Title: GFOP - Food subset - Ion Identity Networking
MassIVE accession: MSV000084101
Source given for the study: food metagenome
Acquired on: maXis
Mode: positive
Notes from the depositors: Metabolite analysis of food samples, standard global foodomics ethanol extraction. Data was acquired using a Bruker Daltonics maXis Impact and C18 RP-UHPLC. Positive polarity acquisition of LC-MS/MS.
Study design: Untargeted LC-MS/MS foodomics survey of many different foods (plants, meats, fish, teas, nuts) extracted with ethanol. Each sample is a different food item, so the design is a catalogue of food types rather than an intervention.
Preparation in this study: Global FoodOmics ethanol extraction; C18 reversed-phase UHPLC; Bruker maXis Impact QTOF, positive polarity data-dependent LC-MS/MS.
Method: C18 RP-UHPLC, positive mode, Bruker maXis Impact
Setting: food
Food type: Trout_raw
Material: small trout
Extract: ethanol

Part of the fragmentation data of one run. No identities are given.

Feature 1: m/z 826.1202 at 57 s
622.0297 ... 100; 188.0712 ... 24; 623.0334 ... 16; 205.0963 ... 14; 203.0520 ... 9; 189.0737 ... 5; 249.0638 ... 2; 206.0993 ... 2; 540.0123 ... 2; 644.0081 ... 2; 146.0598 ... 2; 624.0327 ... 1

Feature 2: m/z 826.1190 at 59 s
622.0295 ... 100; 188.0718 ... 26; 205.0994 ... 23; 623.0350 ... 22; 203.0530 ... 13; 189.0737 ... 5; 644.0129 ... 3

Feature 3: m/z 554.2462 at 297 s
554.2465 ... 100; 536.2369 ... 10; 518.2208 ... 5; 502.2537 ... 4; 538.2769 ... 4; 520.2705 ... 3; 413.2679 ... 3; 148.0013 ... 3; 484.2487 ... 3; 395.2533 ... 2; 539.2750 ... 2

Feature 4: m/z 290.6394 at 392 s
184.0737 ... 100; 104.1057 ... 53; 180.9584 ... 45; 124.9994 ... 37; 136.9303 ... 36; 154.9411 ... 34; 198.9677 ... 34; 131.0007 ... 34; 228.9766 ... 32; 112.9911 ... 26; 86.0982 ... 25; 190.9621 ... 23; 149.0143 ... 22; 162.9456 ... 21; 216.9782 ... 21; 210.9654 ... 17; 185.0758 ... 14; 151.1113 ... 14; 273.0066 ... 13; 172.9509 ... 13

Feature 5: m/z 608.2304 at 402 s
503.1881 ... 100; 521.1963 ... 53; 504.1916 ... 29; 367.1939 ... 19; 522.1987 ... 12; 505.1898 ... 6; 368.1950 ... 6; 512.1890 ... 5; 512.6949 ... 5; 447.1642 ... 4; 228.9792 ... 4; 348.0783 ... 4; 523.2054 ... 3; 337.2745 ... 3; 503.6899 ... 3

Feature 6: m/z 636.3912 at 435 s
184.0737 ... 100; 636.3843 ... 14; 355.2169 ... 14; 185.0767 ... 8; 337.1990 ... 4; 287.1310 ... 4; 337.1066 ... 3

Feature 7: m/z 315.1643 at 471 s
315.1616 ... 100; 203.0592 ... 6; 243.0909 ... 5; 225.0854 ... 5; 128.9867 ... 4; 146.9962 ... 3; 255.0880 ... 3; 149.0577 ... 3; 137.0290 ... 3; 277.1152 ... 3; 179.0348 ... 3; 195.0681 ... 3; 110.9749 ... 3; 185.0517 ... 3; 173.0476 ... 3; 97.9672 ... 3; 189.0439 ... 3; 207.0689 ... 3

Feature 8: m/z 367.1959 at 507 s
367.1937 ... 100; 237.0788 ... 8; 255.0915 ... 7; 228.0691 ... 6; 227.0595 ... 6; 329.2433 ... 5; 169.0528 ... 5; 209.0493 ... 4; 141.0201 ... 4; 123.0106 ... 4

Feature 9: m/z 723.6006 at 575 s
723.6016 ... 100; 184.0728 ... 9; 579.5329 ... 5; 337.2731 ... 5; 361.2745 ... 2; 720.5457 ... 2; 580.5397 ... 2; 203.1772 ... 2; 185.0713 ... 1

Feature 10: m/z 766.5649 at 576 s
184.0734 ... 100; 705.4829 ... 89; 764.5568 ... 77; 146.9812 ... 57; 706.4863 ... 34; 279.2684 ... 19; 766.5659 ... 13; 559.5078 ... 12; 581.4873 ... 10; 707.4904 ... 8; 560.5132 ... 8; 185.0750 ... 6; 86.0958 ... 6; 164.0085 ... 5; 582.4941 ... 5; 627.5342 ... 5; 186.0762 ... 5; 164.9915 ... 4; 629.5530 ... 3; 280.2727 ... 3; 625.5228 ... 3; 723.4929 ... 3; 583.4972 ... 2; 97.0637 ... 2; 147.9841 ... 2; 109.1017 ... 2; 81.0700 ... 2; 708.4957 ... 2

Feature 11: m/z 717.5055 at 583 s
184.0734 ... 100; 575.5054 ... 18; 337.2719 ... 12; 117.0886 ... 9; 579.5347 ... 7; 185.0736 ... 6; 505.3371 ... 5; 577.5291 ... 5; 115.0779 ... 5; 175.1394 ... 4; 563.3896 ... 4

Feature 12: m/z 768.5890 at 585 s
184.0731 ... 100; 706.4869 ... 14; 629.5507 ... 12; 765.5609 ... 11; 146.9813 ... 11; 766.5651 ... 6; 185.0764 ... 6; 705.4837 ... 5; 630.5489 ... 4; 768.5880 ... 4; 707.4882 ... 4; 627.5337 ... 3; 560.5142 ... 3; 164.0093 ... 2; 764.5600 ... 2; 279.2711 ... 2; 280.2696 ... 2; 631.5654 ... 2; 164.9943 ... 2; 86.0962 ... 2; 625.5192 ... 1; 628.5356 ... 1; 559.5110 ... 1; 582.4931 ... 1; 125.0001 ... 1; 581.4850 ... 1

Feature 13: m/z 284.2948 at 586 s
284.2966 ... 100; 201.0543 ... 13; 266.2833 ... 10; 84.0808 ... 7; 143.0530 ... 6; 238.8819 ... 5; 210.8840 ... 5

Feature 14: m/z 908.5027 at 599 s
305.9802 ... 100; 908.5070 ... 67; 283.0175 ... 44; 306.9829 ... 17; 627.5416 ... 14; 184.0714 ... 12; 303.9854 ... 12; 628.5324 ... 8; 603.5386 ... 8; 649.5211 ... 7; 283.9998 ... 6; 764.5546 ... 6; 284.0238 ... 5; 604.5347 ... 5; 307.9827 ... 5; 765.5636 ... 5; 742.5785 ... 5; 146.9829 ... 4; 906.5154 ... 4; 650.5122 ... 4; 629.5475 ... 4; 743.5746 ... 4; 341.2931 ... 4; 265.0066 ... 3; 706.4954 ... 3; 705.4795 ... 3; 605.5331 ... 3; 625.2315 ... 3

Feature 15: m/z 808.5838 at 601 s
808.5816 ... 100; 184.0743 ... 76; 146.9820 ... 71; 749.5092 ... 63; 625.5203 ... 54; 750.5117 ... 27; 603.5344 ... 26; 626.5191 ... 24; 604.5406 ... 9; 627.5250 ... 6; 751.5103 ... 5; 465.2453 ... 5; 164.9920 ... 5; 207.9976 ... 5; 185.0786 ... 4; 86.0976 ... 4; 605.5438 ... 3; 625.4312 ... 3; 502.3289 ... 3; 671.5041 ... 3; 147.9876 ... 2; 672.5050 ... 2; 124.9990 ... 2; 506.3468 ... 2; 81.0701 ... 2; 443.2519 ... 2; 387.2967 ... 2

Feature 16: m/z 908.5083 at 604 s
305.9809 ... 100; 908.5090 ... 49; 283.0182 ... 48; 184.0728 ... 13; 306.9824 ... 11; 627.5388 ... 11; 628.5366 ... 8; 649.5168 ... 7; 603.5349 ... 6; 307.9781 ... 6; 764.5635 ... 5; 303.9850 ... 5; 765.5453 ... 4; 650.5266 ... 4; 742.5747 ... 4; 341.3075 ... 4; 651.5248 ... 4; 284.0237 ... 3; 906.5070 ... 3; 289.9832 ... 3; 604.5395 ... 3; 605.5502 ... 3; 283.9999 ... 2

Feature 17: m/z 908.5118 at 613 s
305.9797 ... 100; 908.5055 ... 62; 283.0191 ... 61; 306.9816 ... 19; 184.0732 ... 15; 649.5200 ... 9; 628.5380 ... 8; 303.9837 ... 8; 307.9821 ... 8; 341.3039 ... 7; 742.5682 ... 5; 603.5312 ... 5; 604.5383 ... 5; 627.5392 ... 4; 764.5543 ... 4; 104.1084 ... 4; 705.4764 ... 3; 81.0711 ... 3; 650.5244 ... 3; 629.5510 ... 3; 146.9824 ... 3; 285.0001 ... 3; 765.5474 ... 3; 284.0206 ... 3

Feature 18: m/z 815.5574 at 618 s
184.0736 ... 100; 815.5592 ... 45; 633.5881 ... 5; 185.0759 ... 3; 124.9999 ... 2; 117.0923 ... 2; 447.2949 ... 2; 621.4227 ... 2; 813.6673 ... 2; 502.3264 ... 2; 389.2475 ... 1; 186.1234 ... 1; 629.5669 ... 1; 244.1691 ... 1; 679.4651 ... 1

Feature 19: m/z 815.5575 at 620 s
184.0733 ... 100; 815.5599 ... 54; 185.0767 ... 5; 633.5842 ... 5; 505.3358 ... 3; 813.6909 ... 2; 737.5104 ... 2; 812.6339 ... 2; 812.5959 ... 2; 563.3813 ... 2; 634.5793 ... 2; 621.4238 ... 1; 186.0765 ... 1; 389.2526 ... 1; 813.6161 ... 1; 679.4710 ... 1; 621.3870 ... 1; 506.3554 ... 1; 157.1191 ... 1; 186.1262 ... 1; 628.5238 ... 1; 123.1179 ... 1; 622.4210 ... 1; 813.5203 ... 1

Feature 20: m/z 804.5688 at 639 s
184.0740 ... 100; 146.9812 ... 39; 749.5079 ... 29; 625.5198 ... 27; 750.5185 ... 12; 603.5363 ... 10; 447.2942 ... 9; 185.0777 ... 8; 563.3821 ... 8; 626.5168 ... 8; 164.9940 ... 8; 175.1349 ... 7; 621.4216 ... 7; 115.0775 ... 6; 505.3324 ... 6; 157.1204 ... 6; 503.3167 ... 5; 679.4688 ... 5; 604.5333 ... 5; 617.5539 ... 4; 117.0898 ... 4; 233.1797 ... 4; 387.2372 ... 4; 465.2342 ... 4; 561.3683 ... 4; 564.3592 ... 4; 622.4221 ... 4; 680.4638 ... 4

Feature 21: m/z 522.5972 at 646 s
522.5985 ... 100; 190.9001 ... 15; 184.0737 ... 8; 520.5802 ... 6; 270.3163 ... 3

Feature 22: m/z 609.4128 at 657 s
609.4119 ... 100; 447.2959 ... 5

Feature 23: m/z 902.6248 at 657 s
902.6227 ... 100; 305.9799 ... 7; 563.3683 ... 5; 622.4214 ... 4; 795.5490 ... 4; 737.5051 ... 4; 117.0905 ... 4; 215.1480 ... 4; 621.4216 ... 4; 505.3387 ... 3; 389.2490 ... 3; 157.1075 ... 3

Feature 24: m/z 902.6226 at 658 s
902.6210 ... 100; 447.2964 ... 5; 305.9803 ... 4; 679.4610 ... 4; 505.3281 ... 4; 215.1421 ... 4; 737.4890 ... 3; 99.0814 ... 3; 448.2991 ... 3; 621.4185 ... 3; 680.4686 ... 3; 854.5906 ... 3; 371.2419 ... 3

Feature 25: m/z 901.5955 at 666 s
901.5959 ... 100; 87.0442 ... 6; 591.3751 ... 6; 533.3354 ... 5; 190.9042 ... 5; 117.0930 ... 4; 899.6055 ... 4; 258.1608 ... 4; 764.5585 ... 4; 649.3895 ... 3; 200.1223 ... 3; 283.9928 ... 3; 417.2405 ... 3

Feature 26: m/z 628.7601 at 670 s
628.7589 ... 100; 505.3377 ... 5; 447.2961 ... 4; 190.8998 ... 4; 389.2488 ... 4; 409.7722 ... 3; 625.3990 ... 3

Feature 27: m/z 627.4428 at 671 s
624.0349 ... 100; 447.2888 ... 38; 625.0333 ... 28; 389.2557 ... 24; 438.2938 ... 20; 190.9020 ... 20; 496.8292 ... 18; 542.0087 ... 17; 448.3020 ... 15; 117.0912 ... 15; 409.2668 ... 15; 496.3281 ... 14; 429.2784 ... 14

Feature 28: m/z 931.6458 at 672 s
931.6392 ... 100; 764.5569 ... 11; 795.5520 ... 5; 505.3348 ... 5; 563.3801 ... 4; 621.4207 ... 4; 705.4473 ... 4; 737.5090 ... 4

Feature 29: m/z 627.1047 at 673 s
624.0345 ... 100; 117.0903 ... 16; 313.1988 ... 15; 190.8976 ... 14; 623.0315 ... 14; 380.2455 ... 13; 186.1259 ... 11; 447.2854 ... 11; 625.0342 ... 10; 621.4323 ... 9; 389.2543 ... 9

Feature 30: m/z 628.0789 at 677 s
628.0793 ... 100; 409.2649 ... 28
